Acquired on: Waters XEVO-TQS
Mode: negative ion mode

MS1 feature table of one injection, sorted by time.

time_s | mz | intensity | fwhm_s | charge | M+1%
156 | 284.438 | 1.1e6 | 21 | - | -
156 | 158.768 | 8.9e5 | 24 | - | -
158 | 293.017 | 1.5e6 | 21 | - | -
158 | 157.103 | 1.4e6 | 29 | - | -
158 | 114.528 | 1.1e6 | 24 | - | -
158 | 120.802 | 1.0e6 | 11 | - | -
161 | 119.009 | 1.7e6 | 66 | - | -
161 | 159.024 | 1.4e6 | 24 | - | -
161 | 180.471 | 1.2e6 | 21 | - | -
163 | 123.939 | 1.6e6 | 21 | - | -
163 | 116.704 | 1.5e6 | 21 | - | -
163 | 341.029 | 1.0e6 | 26 | - | -
166 | 283.990 | 1.7e6 | 37 | - | -
166 | 116.961 | 1.6e6 | 100 | - | -
166 | 172.404 | 1.3e6 | 24 | - | -
166 | 117.025 | 1.1e6 | 18 | - | -
166 | 690.595 | 1.1e6 | 37 | - | -
166 | 268.818 | 1.1e6 | 18 | - | -
169 | 227.078 | 1.4e6 | 66 | - | -
169 | 147.308 | 1.1e6 | 34 | - | -
169 | 95.192 | 9.2e5 | 18 | - | -
171 | 479.299 | 1.6e6 | 18 | - | -
171 | 478.851 | 1.5e6 | 29 | - | -
171 | 201.086 | 1.5e6 | 40 | - | -
171 | 146.475 | 1.5e6 | 26 | - | -
171 | 60.107 | 1.3e6 | 21 | - | -
171 | 200.829 | 1.1e6 | 26 | - | -
174 | 269.074 | 1.6e6 | 74 | - | -
174 | 233.224 | 1.5e6 | 61 | - | -
174 | 175.029 | 1.4e6 | 24 | - | -
174 | 264.849 | 1.3e6 | 29 | - | -
174 | 266.897 | 9.9e5 | 26 | - | -
177 | 159.088 | 1.4e6 | 32 | - | -
177 | 95.000 | 1.2e6 | 40 | - | -
177 | 264.913 | 1.1e6 | 34 | - | -
177 | 265.169 | 1.0e6 | 26 | - | -
179 | 200.765 | 1.6e6 | 24 | - | -
179 | 125.668 | 1.3e6 | 18 | - | -
179 | 264.977 | 1.3e6 | 61 | - | -
179 | 269.202 | 1.1e6 | 21 | - | -
179 | 240.842 | 8.4e5 | 18 | - | -
182 | 233.288 | 9.6e5 | 18 | - | -
182 | 241.034 | 9.6e5 | 37 | - | -
182 | 241.226 | 8.6e5 | 26 | - | -
184 | 138.088 | 1.1e6 | 24 | - | -
184 | 284.054 | 1.1e6 | 50 | - | -
184 | 125.604 | 1.0e6 | 24 | - | -
187 | 114.592 | 1.7e6 | 105 | - | -
187 | 89.238 | 1.6e6 | 34 | - | -
187 | 118.881 | 1.5e6 | 21 | - | -
187 | 171.380 | 1.4e6 | 47 | - | -
187 | 135.975 | 1.3e6 | 34 | - | -
187 | 125.924 | 1.1e6 | 21 | - | -
190 | 172.212 | 1.6e6 | 79 | - | -
190 | 233.160 | 1.3e6 | 21 | - | -
190 | 135.719 | 1.0e6 | 32 | - | -
190 | 94.872 | 1.0e6 | 32 | - | -
190 | 95.064 | 1.0e6 | 26 | - | -
190 | 94.680 | 8.3e5 | 24 | - | -
192 | 124.003 | 1.7e6 | 29 | - | -
192 | 128.229 | 1.5e6 | 13 | - | -
192 | 136.744 | 1.4e6 | 13 | - | -
192 | 127.909 | 1.4e6 | 34 | - | -
192 | 478.979 | 1.3e6 | 71 | - | -
192 | 479.235 | 1.3e6 | 90 | - | -
192 | 138.024 | 1.3e6 | 40 | - | -
192 | 268.818 | 1.0e6 | 13 | - | -
195 | 123.811 | 1.3e6 | 119 | - | -
195 | 690.531 | 1.0e6 | 26 | - | -
198 | 479.107 | 1.7e6 | 29 | - | -
198 | 151.981 | 1.6e6 | 82 | - | -
198 | 186.745 | 1.4e6 | 58 | - | -
200 | 255.822 | 1.6e6 | 45 | - | -
200 | 170.996 | 1.2e6 | 26 | - | -
203 | 267.025 | 1.5e6 | 45 | - | -
203 | 201.150 | 1.1e6 | 34 | - | -
203 | 172.340 | 1.1e6 | 16 | - | -
206 | 232.839 | 1.5e6 | 21 | - | -
206 | 88.598 | 1.4e6 | 74 | - | -
206 | 135.783 | 1.1e6 | 42 | - | -
208 | 114.656 | 1.5e6 | 61 | - | -
208 | 255.694 | 1.5e6 | 40 | - | -
208 | 171.572 | 1.3e6 | 24 | - | -
208 | 340.901 | 1.3e6 | 37 | - | -
208 | 185.016 | 9.5e5 | 58 | - | -
211 | 116.704 | 1.7e6 | 24 | - | -
211 | 241.290 | 1.7e6 | 82 | - | -
211 | 690.979 | 1.3e6 | 37 | - | -
211 | 172.148 | 1.2e6 | 32 | - | -
211 | 214.978 | 1.2e6 | 18 | - | -
211 | 170.868 | 1.1e6 | 26 | - | -
211 | 135.655 | 1.0e6 | 26 | - | -
211 | 201.278 | 8.6e5 | 40 | - | -
213 | 151.533 | 1.4e6 | 21 | - | -
213 | 214.850 | 9.6e5 | 24 | - | -
213 | 498.247 | 8.8e5 | 26 | - | -
213 | 135.591 | 8.6e5 | 18 | - | -
216 | 479.299 | 1.4e6 | 40 | - | -
216 | 88.662 | 1.4e6 | 42 | - | -
216 | 217.411 | 1.3e6 | 13 | - | -
216 | 451.518 | 1.0e6 | 16 | - | -
216 | 499.207 | 9.9e5 | 11 | - | -
216 | 157.231 | 9.7e5 | 29 | - | -
219 | 92.823 | 1.5e6 | 34 | - | -
219 | 124.067 | 1.5e6 | 50 | - | -
219 | 216.386 | 1.4e6 | 24 | - | -
221 | 151.725 | 1.5e6 | 55 | - | -
221 | 171.060 | 1.0e6 | 26 | - | -
224 | 170.932 | 9.6e5 | 16 | - | -
224 | 114.528 | 8.9e5 | 26 | - | -
227 | 477.699 | 1.6e6 | 66 | - | -
227 | 283.926 | 1.6e6 | 16 | - | -
227 | 88.726 | 1.5e6 | 50 | - | -
227 | 268.946 | 1.4e6 | 50 | - | -
227 | 128.037 | 1.4e6 | 61 | - | -
227 | 125.860 | 1.2e6 | 11 | - | -
227 | 240.970 | 1.2e6 | 47 | - | -
227 | 232.711 | 1.2e6 | 24 | - | -
227 | 269.074 | 9.5e5 | 24 | - | -
229 | 137.256 | 1.6e6 | 84 | - | -
229 | 267.218 | 1.5e6 | 45 | - | -
229 | 93.336 | 1.4e6 | 40 | - | -
229 | 119.329 | 1.3e6 | 34 | - | -
229 | 284.502 | 1.0e6 | 18 | - | -
232 | 116.769 | 1.3e6 | 53 | - | -
232 | 479.043 | 8.8e5 | 37 | - | -
232 | 138.152 | 8.5e5 | 21 | - | -
235 | 135.719 | 1.3e6 | 29 | - | -
235 | 282.582 | 1.3e6 | 37 | - | -
235 | 200.765 | 1.3e6 | 61 | - | -
235 | 119.265 | 1.2e6 | 69 | - | -
235 | 498.247 | 1.1e6 | 47 | - | -
237 | 172.596 | 1.7e6 | 37 | - | -
237 | 284.374 | 1.2e6 | 18 | - | -
237 | 171.124 | 1.1e6 | 24 | - | -
240 | 127.909 | 1.6e6 | 24 | - | -
240 | 233.160 | 1.4e6 | 21 | - | -
240 | 253.326 | 1.3e6 | 21 | - | -
240 | 240.906 | 9.0e5 | 26 | - | -
242 | 125.988 | 1.1e6 | 16 | - | -
245 | 256.014 | 1.5e6 | 55 | - | -
245 | 125.924 | 1.4e6 | 18 | - | -
245 | 151.789 | 1.4e6 | 42 | - | -
245 | 283.734 | 1.3e6 | 61 | - | -
245 | 124.067 | 9.7e5 | 18 | - | -
245 | 477.635 | 8.1e5 | 40 | - | -
248 | 451.454 | 1.7e6 | 45 | - | -
248 | 128.293 | 1.6e6 | 29 | - | -
248 | 128.101 | 1.5e6 | 79 | - | -
248 | 233.031 | 1.5e6 | 121 | - | -
248 | 136.040 | 1.4e6 | 24 | - | -
248 | 125.732 | 1.4e6 | 24 | - | -
248 | 156.719 | 1.4e6 | 32 | - | -
248 | 264.849 | 1.2e6 | 21 | - | -
250 | 340.645 | 1.4e6 | 18 | - | -
250 | 187.129 | 1.3e6 | 69 | - | -
250 | 141.417 | 1.3e6 | 16 | - | -
250 | 197.244 | 1.1e6 | 42 | - | -
253 | 151.917 | 1.5e6 | 84 | - | -
253 | 269.138 | 1.5e6 | 42 | - | -
256 | 135.911 | 1.7e6 | 26 | - | -
256 | 265.169 | 1.6e6 | 26 | - | -
256 | 499.143 | 1.4e6 | 42 | - | -
256 | 265.041 | 1.4e6 | 18 | - | -
256 | 187.001 | 1.4e6 | 21 | - | -
256 | 173.300 | 1.4e6 | 18 | - | -
258 | 451.134 | 1.6e6 | 53 | - | -
258 | 116.640 | 1.3e6 | 34 | - | -
258 | 241.354 | 8.7e5 | 16 | - | -
261 | 498.375 | 1.5e6 | 45 | - | -
261 | 478.915 | 1.3e6 | 26 | - | -
261 | 171.892 | 1.3e6 | 16 | - | -
261 | 268.882 | 1.2e6 | 42 | - | -
264 | 196.860 | 1.5e6 | 58 | - | -
264 | 269.074 | 1.3e6 | 61 | - | -
264 | 266.577 | 1.3e6 | 69 | - | -
264 | 233.160 | 1.1e6 | 11 | - | -
264 | 124.003 | 1.1e6 | 42 | - | -
266 | 127.973 | 1.4e6 | 29 | - | -
266 | 93.080 | 1.3e6 | 47 | - | -
266 | 197.116 | 1.2e6 | 66 | - | -
266 | 168.563 | 1.2e6 | 26 | - | -
266 | 293.017 | 1.2e6 | 47 | - | -
266 | 123.939 | 8.8e5 | 21 | - | -
266 | 196.924 | 8.8e5 | 24 | - | -
269 | 115.168 | 1.7e6 | 203 | - | -
269 | 255.822 | 1.6e6 | 74 | - | -
269 | 124.067 | 1.4e6 | 40 | - | -
269 | 121.378 | 1.3e6 | 18 | - | -
269 | 269.202 | 1.2e6 | 18 | - | -
269 | 114.528 | 1.1e6 | 50 | - | -
269 | 92.759 | 1.1e6 | 37 | - | -
269 | 151.981 | 1.1e6 | 18 | - | -
269 | 284.246 | 1.0e6 | 26 | - | -
269 | 60.171 | 8.5e5 | 18 | - | -
271 | 116.833 | 1.7e6 | 55 | - | -
271 | 283.862 | 1.5e6 | 37 | - | -
271 | 255.886 | 1.5e6 | 32 | - | -
271 | 256.462 | 1.5e6 | 24 | - | -
271 | 479.299 | 1.3e6 | 26 | - | -
271 | 166.066 | 1.2e6 | 21 | - | -
271 | 125.796 | 1.1e6 | 50 | - | -
271 | 211.265 | 1.1e6 | 13 | - | -
274 | 187.065 | 1.7e6 | 66 | - | -
274 | 95.256 | 1.7e6 | 55 | - | -
274 | 156.911 | 1.1e6 | 18 | - | -
274 | 92.823 | 8.0e5 | 18 | - | -
277 | 479.235 | 1.7e6 | 32 | - | -
277 | 265.041 | 1.7e6 | 16 | - | -
277 | 210.945 | 1.5e6 | 32 | - | -
277 | 168.883 | 1.4e6 | 32 | - | -
277 | 478.659 | 1.4e6 | 32 | - | -
277 | 156.783 | 1.3e6 | 18 | - | -
277 | 120.610 | 1.3e6 | 45 | - | -
277 | 118.753 | 1.2e6 | 18 | - | -
277 | 116.704 | 1.1e6 | 47 | - | -
279 | 151.469 | 1.5e6 | 53 | - | -
279 | 499.079 | 1.3e6 | 34 | - | -
279 | 128.229 | 1.3e6 | 34 | - | -
279 | 284.182 | 1.2e6 | 37 | - | -
279 | 267.089 | 1.1e6 | 55 | - | -
279 | 135.847 | 1.1e6 | 76 | - | -
279 | 266.961 | 1.0e6 | 21 | - | -
282 | 59.979 | 1.3e6 | 11 | - | -
282 | 377.134 | 1.3e6 | 24 | - | -
282 | 340.453 | 1.2e6 | 42 | - | -
282 | 155.054 | 1.1e6 | 29 | - | -
282 | 266.769 | 8.3e5 | 16 | - | -
285 | 210.881 | 1.6e6 | 18 | - | -
285 | 201.086 | 1.6e6 | 55 | - | -
285 | 180.471 | 1.6e6 | 26 | - | -
285 | 340.837 | 1.5e6 | 90 | - | -
285 | 267.154 | 1.0e6 | 16 | - | -
287 | 498.375 | 1.6e6 | 26 | - | -
287 | 88.790 | 1.5e6 | 13 | - | -
287 | 340.581 | 1.3e6 | 42 | - | -
287 | 137.192 | 1.1e6 | 21 | - | -
287 | 210.689 | 1.0e6 | 29 | - | -
287 | 212.865 | 9.6e5 | 11 | - | -
290 | 499.015 | 1.5e6 | 29 | - | -
290 | 266.833 | 1.5e6 | 18 | - | -
290 | 256.334 | 1.5e6 | 69 | - | -
290 | 498.951 | 1.3e6 | 53 | - | -
290 | 269.010 | 1.2e6 | 29 | - | -
290 | 186.937 | 1.1e6 | 53 | - | -
290 | 118.625 | 1.0e6 | 18 | - | -
293 | 172.468 | 1.5e6 | 55 | - | -
293 | 341.029 | 1.5e6 | 55 | - | -
293 | 169.075 | 1.5e6 | 11 | - | -
293 | 256.526 | 1.2e6 | 69 | - | -
293 | 186.873 | 1.2e6 | 18 | - | -
295 | 93.016 | 1.3e6 | 16 | - | -
295 | 135.591 | 1.3e6 | 29 | - | -
295 | 341.349 | 1.2e6 | 26 | - | -
295 | 169.139 | 9.8e5 | 34 | - | -
298 | 135.655 | 1.3e6 | 26 | - | -
298 | 168.947 | 1.2e6 | 55 | - | -
298 | 150.445 | 8.8e5 | 18 | - | -
298 | 325.025 | 7.7e5 | 16 | - | -
300 | 154.670 | 1.5e6 | 21 | - | -
300 | 127.973 | 1.4e6 | 24 | - | -
300 | 451.326 | 1.3e6 | 26 | - | -
300 | 93.144 | 1.3e6 | 45 | - | -
300 | 227.334 | 1.0e6 | 21 | - | -
303 | 187.193 | 1.4e6 | 116 | - | -
303 | 265.041 | 1.4e6 | 11 | - | -
303 | 266.705 | 1.2e6 | 32 | - | -
303 | 151.853 | 1.1e6 | 34 | - | -
303 | 233.224 | 1.1e6 | 32 | - | -
303 | 127.909 | 1.0e6 | 16 | - | -
306 | 168.819 | 1.4e6 | 84 | - | -
306 | 154.798 | 1.3e6 | 34 | - | -
306 | 197.244 | 1.2e6 | 26 | - | -
306 | 284.054 | 1.1e6 | 79 | - | -
306 | 376.814 | 1.1e6 | 16 | - | -
306 | 88.726 | 9.6e5 | 26 | - | -
308 | 477.763 | 1.5e6 | 126 | - | -
308 | 135.911 | 1.4e6 | 34 | - | -
308 | 123.811 | 1.2e6 | 13 | - | -
311 | 200.958 | 1.4e6 | 158 | - | -
311 | 59.402 | 1.1e6 | 21 | - | -
311 | 127.717 | 1.0e6 | 24 | - | -
311 | 88.598 | 9.0e5 | 11 | - | -
311 | 367.147 | 6.5e5 | 16 | - | -
314 | 197.180 | 1.5e6 | 13 | - | -
314 | 137.000 | 1.2e6 | 55 | - | -
314 | 156.847 | 1.2e6 | 66 | - | -
314 | 124.067 | 1.2e6 | 21 | - | -
314 | 264.785 | 1.0e6 | 29 | - | -
316 | 137.256 | 1.4e6 | 11 | - | -
316 | 255.758 | 1.2e6 | 16 | - | -
316 | 227.014 | 1.1e6 | 26 | - | -
316 | 136.168 | 1.1e6 | 34 | - | -
316 | 283.862 | 1.1e6 | 24 | - | -
316 | 137.768 | 9.3e5 | 24 | - | -
319 | 341.221 | 1.6e6 | 21 | - | -
319 | 124.131 | 1.6e6 | 29 | - | -
319 | 498.503 | 1.4e6 | 53 | - | -
319 | 136.616 | 1.4e6 | 18 | - | -
319 | 241.098 | 1.4e6 | 24 | - | -
319 | 341.285 | 1.3e6 | 61 | - | -
322 | 216.514 | 1.7e6 | 34 | - | -
322 | 451.582 | 1.3e6 | 24 | - | -
322 | 232.839 | 1.3e6 | 45 | - | -
322 | 59.914 | 1.1e6 | 47 | - | -
324 | 264.913 | 1.5e6 | 124 | - | -
324 | 499.143 | 1.4e6 | 26 | - | -
324 | 451.326 | 1.3e6 | 18 | - | -
324 | 123.875 | 1.2e6 | 29 | - | -
327 | 135.719 | 1.4e6 | 32 | - | -
327 | 140.457 | 1.2e6 | 26 | - | -
329 | 217.347 | 1.6e6 | 34 | - | -
329 | 114.656 | 1.5e6 | 42 | - | -
329 | 268.818 | 1.3e6 | 32 | - | -
329 | 265.233 | 1.3e6 | 24 | - | -
332 | 92.823 | 1.6e6 | 21 | - | -
332 | 168.947 | 1.5e6 | 34 | - | -
332 | 116.640 | 1.5e6 | 34 | - | -
332 | 196.668 | 1.3e6 | 66 | - | -
332 | 158.832 | 1.3e6 | 21 | - | -
332 | 265.041 | 1.3e6 | 18 | - | -
332 | 196.988 | 1.2e6 | 16 | - | -
332 | 264.593 | 1.1e6 | 29 | - | -
335 | 196.604 | 1.7e6 | 13 | - | -
335 | 451.390 | 1.6e6 | 45 | - | -
335 | 128.037 | 1.3e6 | 47 | - | -
335 | 146.603 | 1.1e6 | 29 | - | -
335 | 269.202 | 1.0e6 | 24 | - | -
337 | 450.942 | 1.6e6 | 37 | - | -
337 | 266.961 | 1.6e6 | 58 | - | -
337 | 256.398 | 1.3e6 | 63 | - | -
337 | 146.475 | 1.2e6 | 21 | - | -
337 | 200.829 | 1.1e6 | 50 | - | -
337 | 156.975 | 1.1e6 | 37 | - | -
337 | 226.886 | 8.9e5 | 18 | - | -
340 | 451.518 | 1.6e6 | 45 | - | -
340 | 154.862 | 1.6e6 | 29 | - | -
340 | 341.157 | 1.5e6 | 32 | - | -
340 | 498.887 | 1.4e6 | 37 | - | -
340 | 181.047 | 1.4e6 | 29 | - | -
340 | 281.173 | 1.1e6 | 21 | - | -
340 | 118.753 | 8.3e5 | 13 | - | -
343 | 137.192 | 1.6e6 | 37 | - | -
343 | 232.903 | 1.5e6 | 29 | - | -
343 | 94.488 | 1.1e6 | 29 | - | -
343 | 340.517 | 9.3e5 | 24 | - | -
345 | 209.088 | 1.5e6 | 11 | - | -
345 | 88.854 | 1.4e6 | 26 | - | -
345 | 267.089 | 1.1e6 | 34 | - | -
345 | 499.015 | 1.0e6 | 24 | - | -
348 | 88.918 | 1.7e6 | 34 | - | -
348 | 451.134 | 1.5e6 | 100 | - | -
348 | 154.926 | 1.3e6 | 29 | - | -
348 | 115.232 | 1.1e6 | 42 | - | -
348 | 156.591 | 9.5e5 | 32 | - | -
350 | 283.734 | 1.4e6 | 26 | - | -
350 | 169.075 | 1.4e6 | 45 | - | -
350 | 200.637 | 1.2e6 | 90 | - | -
350 | 226.950 | 1.2e6 | 24 | - | -
350 | 256.334 | 1.1e6 | 29 | - | -
350 | 232.519 | 1.0e6 | 21 | - | -
353 | 240.970 | 1.6e6 | 40 | - | -
353 | 196.604 | 1.5e6 | 18 | - | -
353 | 154.542 | 1.5e6 | 61 | - | -
353 | 117.089 | 1.4e6 | 63 | - | -
353 | 155.118 | 1.3e6 | 29 | - | -
353 | 173.300 | 1.3e6 | 47 | - | -
353 | 264.657 | 1.3e6 | 47 | - | -
353 | 325.217 | 1.3e6 | 24 | - | -
353 | 118.625 | 1.0e6 | 32 | - | -
356 | 255.886 | 1.7e6 | 55 | - | -
356 | 147.244 | 1.5e6 | 121 | - | -
356 | 267.218 | 1.3e6 | 21 | - | -
356 | 265.169 | 1.2e6 | 18 | - | -
356 | 498.951 | 1.1e6 | 13 | - | -
356 | 340.709 | 1.1e6 | 37 | - | -
356 | 498.567 | 9.9e5 | 34 | - | -
358 | 135.911 | 1.2e6 | 18 | - | -
358 | 186.809 | 9.4e5 | 21 | - | -
361 | 451.070 | 1.5e6 | 26 | - | -
361 | 233.160 | 1.4e6 | 32 | - | -
361 | 121.314 | 1.3e6 | 79 | - | -
361 | 232.583 | 1.2e6 | 26 | - | -
361 | 169.267 | 8.2e5 | 13 | - | -
361 | 690.659 | 7.0e5 | 21 | - | -
364 | 451.198 | 1.5e6 | 53 | - | -
364 | 135.975 | 1.2e6 | 90 | - | -
364 | 93.144 | 1.1e6 | 24 | - | -
364 | 256.975 | 8.7e5 | 18 | - | -
364 | 451.646 | 7.7e5 | 21 | - | -
366 | 137.000 | 1.5e6 | 32 | - | -
366 | 174.965 | 1.3e6 | 29 | - | -
366 | 136.232 | 1.2e6 | 58 | - | -
366 | 120.610 | 1.2e6 | 47 | - | -
366 | 478.787 | 1.0e6 | 29 | - | -
369 | 196.860 | 1.4e6 | 29 | - | -
369 | 93.080 | 1.2e6 | 16 | - | -
369 | 498.247 | 1.1e6 | 29 | - | -
369 | 256.526 | 1.1e6 | 18 | - | -
369 | 173.364 | 1.0e6 | 26 | - | -
